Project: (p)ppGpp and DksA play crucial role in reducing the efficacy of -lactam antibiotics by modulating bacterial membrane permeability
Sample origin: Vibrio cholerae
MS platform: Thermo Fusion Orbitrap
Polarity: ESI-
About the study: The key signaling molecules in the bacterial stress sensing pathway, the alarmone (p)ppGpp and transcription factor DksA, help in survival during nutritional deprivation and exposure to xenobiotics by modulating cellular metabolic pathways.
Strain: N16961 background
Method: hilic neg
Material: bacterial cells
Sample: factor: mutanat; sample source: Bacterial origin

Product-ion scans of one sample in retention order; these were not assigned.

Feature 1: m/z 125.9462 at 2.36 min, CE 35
productMz = np.array([101.792, 100.683, 92.471, 88.807, 87.404, 77.661])
RelativeIntensity = np.array([10000, 9062, 8076, 7705, 8086, 8408])

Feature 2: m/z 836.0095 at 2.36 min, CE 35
productMz = np.array([481.323, 480.657, 462.988, 462.322, 435.488, 409.985, 408.986, 354.986, 195.975, 193.979, 142.972, 140.975, 125.946, 123.949, 89.969, 87.972, 72.943, 70.946])
RelativeIntensity = np.array([2181, 3608, 5039, 4014, 2495, 3320, 3652, 2510, 4802, 4016, 5996, 10000, 2365, 5654, 3137, 6558, 5571, 9497])

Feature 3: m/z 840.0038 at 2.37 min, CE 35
productMz = np.array([482.653, 464.985, 437.483, 357.982, 303.979, 248.979, 197.973, 195.976, 193.979, 144.969, 142.972, 140.975, 125.946, 123.949, 89.969, 87.972, 72.943, 70.946])
RelativeIntensity = np.array([2981, 5166, 2498, 3108, 2634, 2974, 3672, 4722, 2871, 6597, 10000, 7861, 7246, 3518, 5303, 6289, 7686, 4431])

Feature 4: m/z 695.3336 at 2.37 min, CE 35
productMz = np.array([515.992, 463.987, 462.989, 303.980, 250.976, 248.979, 197.973, 195.976, 193.979, 144.969, 142.972, 140.975, 125.946, 123.949, 89.969, 87.972, 72.943, 70.946])
RelativeIntensity = np.array([2026, 2693, 1892, 1896, 1711, 2708, 2610, 4829, 3206, 2810, 10000, 7817, 3276, 3835, 2998, 5483, 3271, 5190])

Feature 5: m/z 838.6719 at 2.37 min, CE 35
productMz = np.array([464.986, 463.987, 409.985, 356.983, 301.982, 250.976, 197.972, 195.975, 193.978, 142.972, 140.975, 127.943, 125.946, 123.949, 89.969, 87.972, 72.943, 70.946])
RelativeIntensity = np.array([3044, 3223, 3801, 2590, 2194, 2203, 2681, 5703, 3311, 8604, 8052, 2201, 5747, 4058, 5718, 5864, 5781, 10000])

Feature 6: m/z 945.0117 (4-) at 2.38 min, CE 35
productMz = np.array([606.329, 481.987, 463.653, 462.989, 446.651, 445.988, 445.322, 444.654, 428.320, 144.969, 142.972, 140.975, 125.946, 123.949, 89.969, 87.972, 72.943, 70.946])
RelativeIntensity = np.array([1964, 1803, 1709, 2280, 1447, 1372, 2354, 1528, 1715, 1715, 4678, 4595, 2861, 2766, 4341, 6938, 6665, 10000])

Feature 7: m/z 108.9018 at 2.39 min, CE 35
productMz = np.array([108.902, 67.171, 67.167])
RelativeIntensity = np.array([10000, 2087, 2134])

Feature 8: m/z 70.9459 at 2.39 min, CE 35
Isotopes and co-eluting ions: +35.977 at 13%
productMz = np.array([70.946, 66.627, 62.564, 61.655, 58.368])
RelativeIntensity = np.array([10000, 5244, 4497, 5630, 5234])

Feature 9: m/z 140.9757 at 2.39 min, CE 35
productMz = np.array([103.455, 93.509, 76.796, 73.276, 70.946, 67.448, 65.611, 64.569, 59.013, 55.148])
RelativeIntensity = np.array([1168, 1114, 1195, 1165, 10000, 1096, 1060, 1196, 3469, 1115])

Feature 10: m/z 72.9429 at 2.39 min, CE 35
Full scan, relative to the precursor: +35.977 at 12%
productMz = np.array([72.943, 65.387, 54.164])
RelativeIntensity = np.array([10000, 4148, 3682])

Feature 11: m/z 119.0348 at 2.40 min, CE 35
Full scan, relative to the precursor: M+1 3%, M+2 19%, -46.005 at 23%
productMz = np.array([59.014])
RelativeIntensity = np.array([10000])

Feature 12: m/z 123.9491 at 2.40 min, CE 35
productMz = np.array([98.114, 88.003, 76.049, 72.960, 70.945, 54.944])
RelativeIntensity = np.array([7222, 9395, 8394, 9253, 10000, 8521])

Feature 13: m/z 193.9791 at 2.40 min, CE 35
productMz = np.array([167.149, 158.979, 158.082, 131.874, 87.972, 70.946])
RelativeIntensity = np.array([352, 361, 433, 393, 2109, 10000])

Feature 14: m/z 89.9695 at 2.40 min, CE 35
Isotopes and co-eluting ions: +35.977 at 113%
productMz = np.array([88.076, 85.870, 78.970, 75.989, 69.003])
RelativeIntensity = np.array([8138, 8338, 10000, 7973, 9850])

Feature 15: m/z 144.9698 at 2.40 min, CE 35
productMz = np.array([101.060, 84.953, 83.050, 76.993, 72.943, 69.038, 61.981, 51.898])
RelativeIntensity = np.array([6953, 2710, 10000, 3235, 5967, 2947, 2942, 3381])

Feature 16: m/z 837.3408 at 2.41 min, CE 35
productMz = np.array([481.323, 480.657, 462.988, 354.985, 303.980, 301.982, 197.973, 195.976, 193.978, 144.969, 142.972, 140.975, 125.946, 123.949, 89.969, 87.972, 72.943, 70.946])
RelativeIntensity = np.array([2581, 2289, 4524, 2390, 2183, 2196, 2249, 4602, 3569, 2206, 8701, 8174, 2842, 4316, 4758, 6416, 5747, 10000])

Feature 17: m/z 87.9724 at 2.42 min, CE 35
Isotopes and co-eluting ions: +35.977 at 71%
productMz = np.array([75.227, 69.808, 64.651, 52.081])
RelativeIntensity = np.array([9739, 10000, 8733, 8949])

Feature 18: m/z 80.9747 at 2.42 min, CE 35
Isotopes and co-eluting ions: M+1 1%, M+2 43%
productMz = np.array([72.329, 68.958, 55.451, 55.167, 54.067, 53.624])
RelativeIntensity = np.array([10000, 8389, 7778, 7627, 7651, 7461])

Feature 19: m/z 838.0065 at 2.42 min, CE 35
productMz = np.array([481.988, 462.988, 409.984, 407.989, 356.983, 301.982, 248.979, 195.976, 193.979, 144.969, 142.972, 140.976, 125.946, 123.949, 89.969, 87.972, 72.943, 70.946])
RelativeIntensity = np.array([3340, 4287, 5127, 2549, 2993, 3149, 2910, 6021, 3591, 2646, 7900, 10000, 5669, 4937, 6528, 7856, 7495, 9253])

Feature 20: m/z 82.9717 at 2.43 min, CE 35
productMz = np.array([76.883, 66.959])
RelativeIntensity = np.array([10000, 9954])

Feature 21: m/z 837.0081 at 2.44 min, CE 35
productMz = np.array([481.322, 462.989, 409.985, 356.983, 355.984, 354.985, 301.983, 197.973, 195.976, 193.978, 142.972, 140.975, 125.946, 123.949, 89.969, 87.972, 72.943, 70.946])
RelativeIntensity = np.array([3010, 5269, 3049, 3770, 4055, 3579, 2520, 2732, 4453, 4932, 9253, 10000, 3965, 5044, 4651, 9175, 5938, 9316])

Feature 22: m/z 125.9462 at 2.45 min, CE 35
productMz = np.array([96.646, 92.397, 89.024, 82.311, 80.987, 68.995])
RelativeIntensity = np.array([7642, 7925, 10000, 7124, 7573, 7705])

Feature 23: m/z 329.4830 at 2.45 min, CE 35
productMz = np.array([304.323, 243.150, 236.104, 221.154, 220.147, 195.976, 181.149, 144.969, 142.972, 140.975, 125.946, 123.949, 108.919, 91.966, 89.969, 87.972, 72.943, 70.946])
RelativeIntensity = np.array([726, 675, 1757, 1521, 1477, 941, 635, 1064, 6270, 3918, 2791, 3174, 752, 902, 4587, 6509, 5718, 10000])

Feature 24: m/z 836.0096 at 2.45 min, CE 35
productMz = np.array([479.991, 462.988, 462.324, 460.992, 444.656, 409.986, 407.989, 355.983, 195.976, 193.978, 142.972, 140.975, 125.946, 123.949, 89.969, 87.972, 72.943, 70.946])
RelativeIntensity = np.array([2856, 3477, 3354, 3345, 2612, 2720, 3118, 2849, 4182, 4673, 7896, 10000, 2598, 3975, 4465, 7593, 4861, 9243])

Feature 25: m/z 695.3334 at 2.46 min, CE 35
productMz = np.array([490.489, 488.491, 462.989, 461.990, 303.979, 248.979, 197.973, 195.976, 193.979, 144.970, 142.972, 140.975, 125.946, 123.949, 89.969, 87.972, 72.943, 70.946])
RelativeIntensity = np.array([2417, 2209, 3542, 2286, 2363, 2113, 2542, 6909, 3398, 3550, 10000, 8809, 3918, 4346, 4072, 5410, 4556, 6533])

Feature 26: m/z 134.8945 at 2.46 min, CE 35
productMz = np.array([134.894, 133.015, 99.925, 92.025, 66.009, 65.014])
RelativeIntensity = np.array([1974, 212, 927, 10000, 944, 2311])

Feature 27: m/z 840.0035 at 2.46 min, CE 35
productMz = np.array([482.654, 464.983, 462.990, 411.982, 356.983, 248.978, 197.973, 195.975, 144.969, 142.972, 140.976, 125.946, 123.949, 89.969, 87.972, 74.940, 72.943, 70.946])
RelativeIntensity = np.array([3108, 2080, 3960, 2472, 2319, 2228, 4373, 4194, 4211, 9478, 6968, 5239, 3257, 5596, 6675, 2002, 8115, 10000])

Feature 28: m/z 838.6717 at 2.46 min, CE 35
productMz = np.array([481.988, 464.986, 463.655, 462.987, 428.319, 410.984, 409.986, 356.982, 195.975, 193.978, 142.972, 140.975, 125.946, 123.949, 89.969, 87.972, 72.943, 70.946])
RelativeIntensity = np.array([3101, 4214, 3645, 4763, 3596, 3110, 3887, 3496, 5161, 2808, 10000, 8159, 4624, 3721, 5688, 7725, 8813, 8887])

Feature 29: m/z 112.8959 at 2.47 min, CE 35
productMz = np.array([75.008, 68.995])
RelativeIntensity = np.array([255, 10000])

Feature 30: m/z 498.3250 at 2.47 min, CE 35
productMz = np.array([462.991, 302.981, 250.977, 248.979, 197.973, 195.976, 193.979, 150.014, 144.969, 142.972, 140.975, 125.946, 123.949, 108.919, 89.969, 87.972, 72.943, 70.946])
RelativeIntensity = np.array([1153, 1050, 1099, 2090, 1736, 5332, 3716, 1010, 2028, 8511, 10000, 3479, 2573, 1152, 3699, 6436, 3926, 7583])

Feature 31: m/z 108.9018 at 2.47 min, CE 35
productMz = np.array([108.901, 81.549, 61.388, 51.900])
RelativeIntensity = np.array([10000, 2015, 1863, 2225])

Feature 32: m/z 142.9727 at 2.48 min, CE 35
productMz = np.array([108.036, 107.871, 98.064, 80.033, 72.943, 70.946])
RelativeIntensity = np.array([2970, 2848, 3243, 2885, 10000, 8015])

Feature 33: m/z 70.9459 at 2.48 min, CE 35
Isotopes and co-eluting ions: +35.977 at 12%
productMz = np.array([70.946, 69.170, 68.091, 57.348])
RelativeIntensity = np.array([10000, 2908, 3152, 2986])

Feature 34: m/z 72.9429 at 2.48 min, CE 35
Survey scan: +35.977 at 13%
productMz = np.array([72.943, 65.910, 58.391, 54.091, 51.400, 50.185])
RelativeIntensity = np.array([10000, 5244, 4946, 5112, 4553, 4797])

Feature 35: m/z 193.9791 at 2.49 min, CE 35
productMz = np.array([160.890, 158.081, 87.972, 70.946, 67.095])
RelativeIntensity = np.array([504, 438, 2659, 10000, 451])

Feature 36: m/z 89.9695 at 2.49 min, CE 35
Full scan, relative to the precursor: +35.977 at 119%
productMz = np.array([76.918, 76.872, 75.290, 69.635, 69.593, 69.561, 59.557, 51.533, 50.573])
RelativeIntensity = np.array([7513, 8551, 7803, 7817, 8140, 9481, 8133, 10000, 8026])

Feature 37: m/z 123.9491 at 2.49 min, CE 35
productMz = np.array([119.726, 108.230, 103.676, 87.288, 85.216, 84.015, 74.452, 61.003, 57.846, 56.999, 51.112])
RelativeIntensity = np.array([10000, 8906, 9590, 8955, 8594, 8413, 7969, 8276, 9844, 7979, 8589])

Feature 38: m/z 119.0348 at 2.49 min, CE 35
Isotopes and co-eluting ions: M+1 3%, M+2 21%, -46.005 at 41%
productMz = np.array([59.014])
RelativeIntensity = np.array([10000])

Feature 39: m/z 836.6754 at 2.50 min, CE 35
productMz = np.array([462.988, 460.991, 445.321, 409.986, 408.987, 356.982, 354.986, 301.982, 195.976, 193.979, 142.972, 140.975, 125.946, 123.949, 89.969, 87.972, 72.943, 70.946])
RelativeIntensity = np.array([3782, 2125, 2996, 2769, 2316, 3208, 2451, 3250, 6069, 4102, 8247, 9785, 4468, 5430, 4260, 8145, 5352, 10000])

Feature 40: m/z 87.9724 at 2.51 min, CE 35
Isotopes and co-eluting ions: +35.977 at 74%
productMz = np.array([79.592, 77.650, 71.871])
RelativeIntensity = np.array([9238, 8625, 10000])

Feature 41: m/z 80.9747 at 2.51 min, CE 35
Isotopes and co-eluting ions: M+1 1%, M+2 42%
productMz = np.array([70.308, 69.528, 68.172, 55.426])
RelativeIntensity = np.array([8931, 8203, 10000, 8521])

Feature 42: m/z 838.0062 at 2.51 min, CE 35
productMz = np.array([498.990, 462.988, 445.987, 411.983, 409.985, 407.989, 356.982, 197.973, 195.976, 193.978, 142.972, 140.975, 125.946, 123.949, 89.969, 87.972, 72.943, 70.946])
RelativeIntensity = np.array([2749, 3018, 3271, 3059, 4128, 2783, 3145, 2983, 5547, 2966, 8599, 8008, 3789, 3623, 5557, 7314, 7236, 10000])

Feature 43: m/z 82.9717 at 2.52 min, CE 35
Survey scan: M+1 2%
productMz = np.array([66.959, 65.550, 62.116, 58.205, 57.790, 54.401])
RelativeIntensity = np.array([10000, 6860, 7921, 7120, 7446, 6611])

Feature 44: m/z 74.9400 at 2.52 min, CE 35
productMz = np.array([68.037, 62.999, 57.894, 57.270, 56.175, 55.159, 55.132])
RelativeIntensity = np.array([9399, 9452, 8302, 8978, 8738, 9113, 10000])

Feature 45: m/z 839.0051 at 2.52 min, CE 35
productMz = np.array([482.653, 464.988, 463.654, 410.984, 409.986, 356.983, 355.984, 197.973, 195.975, 193.979, 144.969, 142.972, 140.975, 125.946, 89.969, 87.972, 72.943, 70.946])
RelativeIntensity = np.array([2715, 2891, 3013, 2610, 4875, 3098, 3035, 3562, 6831, 4678, 3254, 10000, 8052, 6040, 6787, 9126, 6602, 9980])

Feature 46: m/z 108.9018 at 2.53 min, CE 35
productMz = np.array([108.902, 100.645, 96.518, 92.106, 72.381, 61.182, 56.679, 55.866, 53.879, 53.394, 50.557, 50.434])
RelativeIntensity = np.array([10000, 1779, 1842, 1840, 2280, 1971, 1823, 2064, 1890, 1884, 1838, 1731])

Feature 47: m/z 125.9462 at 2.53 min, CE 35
productMz = np.array([89.024, 82.967, 78.982, 73.035])
RelativeIntensity = np.array([10000, 6597, 7373, 7109])

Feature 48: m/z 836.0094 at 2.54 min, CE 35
productMz = np.array([480.656, 462.988, 461.657, 460.993, 408.988, 407.989, 354.985, 301.982, 195.976, 193.979, 142.972, 140.975, 125.946, 123.949, 89.969, 87.972, 72.943, 70.946])
RelativeIntensity = np.array([2394, 3733, 2756, 2360, 2578, 3137, 2273, 2727, 3262, 4272, 5625, 8081, 3250, 5068, 2817, 6191, 5171, 10000])

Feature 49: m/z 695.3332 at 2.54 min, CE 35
productMz = np.array([463.988, 462.989, 409.986, 303.979, 301.982, 248.979, 197.973, 195.976, 193.979, 144.969, 142.973, 140.975, 125.946, 123.949, 89.969, 87.972, 72.943, 70.946])
RelativeIntensity = np.array([2190, 2402, 2133, 2482, 2048, 3174, 2959, 5918, 4937, 3652, 9131, 10000, 5752, 3413, 4541, 7192, 6274, 6475])

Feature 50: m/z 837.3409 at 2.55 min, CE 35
productMz = np.array([462.989, 436.489, 409.986, 408.987, 356.982, 354.986, 301.981, 195.975, 193.979, 144.969, 142.972, 140.975, 125.946, 123.949, 89.969, 87.972, 72.943, 70.946])
RelativeIntensity = np.array([6079, 3044, 3320, 2612, 3013, 3203, 3135, 5581, 4185, 2588, 9404, 8521, 3669, 3577, 3884, 7563, 5459, 10000])

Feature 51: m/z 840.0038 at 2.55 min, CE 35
productMz = np.array([464.986, 464.320, 428.987, 411.982, 409.986, 356.982, 303.980, 197.973, 195.975, 144.969, 142.972, 140.975, 125.946, 123.949, 89.969, 87.972, 72.943, 70.946])
RelativeIntensity = np.array([3508, 2937, 2375, 2683, 3503, 3547, 2454, 2583, 5352, 3606, 10000, 4385, 4451, 4001, 5786, 4958, 7275, 7075])

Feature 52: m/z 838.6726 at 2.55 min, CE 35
productMz = np.array([481.988, 462.989, 436.487, 356.983, 303.979, 301.982, 197.973, 195.976, 193.979, 144.969, 142.972, 140.975, 125.946, 123.949, 89.969, 87.972, 72.943, 70.946])
RelativeIntensity = np.array([2112, 3093, 3479, 2739, 2448, 2593, 2971, 4741, 3645, 3916, 10000, 5850, 3872, 4592, 5947, 7158, 6865, 9175])

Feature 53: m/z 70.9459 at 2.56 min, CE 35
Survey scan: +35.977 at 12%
productMz = np.array([70.946, 56.767])
RelativeIntensity = np.array([10000, 2673])

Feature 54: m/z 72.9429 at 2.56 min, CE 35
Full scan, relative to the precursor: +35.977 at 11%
productMz = np.array([72.943, 65.326, 55.875])
RelativeIntensity = np.array([10000, 3403, 2788])

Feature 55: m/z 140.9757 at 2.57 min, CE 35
productMz = np.array([125.114, 109.444, 83.459, 70.946, 68.559, 62.621, 59.433, 59.013, 52.530, 50.388])
RelativeIntensity = np.array([1000, 1053, 1136, 10000, 916, 959, 1061, 2446, 1122, 836])

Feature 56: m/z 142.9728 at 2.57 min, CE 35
productMz = np.array([105.123, 103.101, 72.943, 70.946, 68.033])
RelativeIntensity = np.array([3266, 3040, 10000, 7504, 2836])

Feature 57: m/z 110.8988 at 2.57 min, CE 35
productMz = np.array([110.898, 75.008, 71.196, 70.501, 69.616, 69.144, 54.784, 50.968])
RelativeIntensity = np.array([4263, 10000, 1234, 1538, 1515, 1390, 1234, 1582])

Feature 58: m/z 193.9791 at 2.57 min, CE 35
productMz = np.array([191.068, 158.081, 91.027, 90.079, 87.972, 70.946])
RelativeIntensity = np.array([406, 948, 341, 476, 2732, 10000])

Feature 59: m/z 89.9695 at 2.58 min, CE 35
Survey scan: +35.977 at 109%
productMz = np.array([88.002, 74.004, 63.062, 56.946])
RelativeIntensity = np.array([8580, 9335, 9261, 10000])

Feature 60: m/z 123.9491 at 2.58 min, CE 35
productMz = np.array([116.002, 106.031, 88.004, 69.069, 63.018])
RelativeIntensity = np.array([9087, 9253, 9644, 10000, 9512])
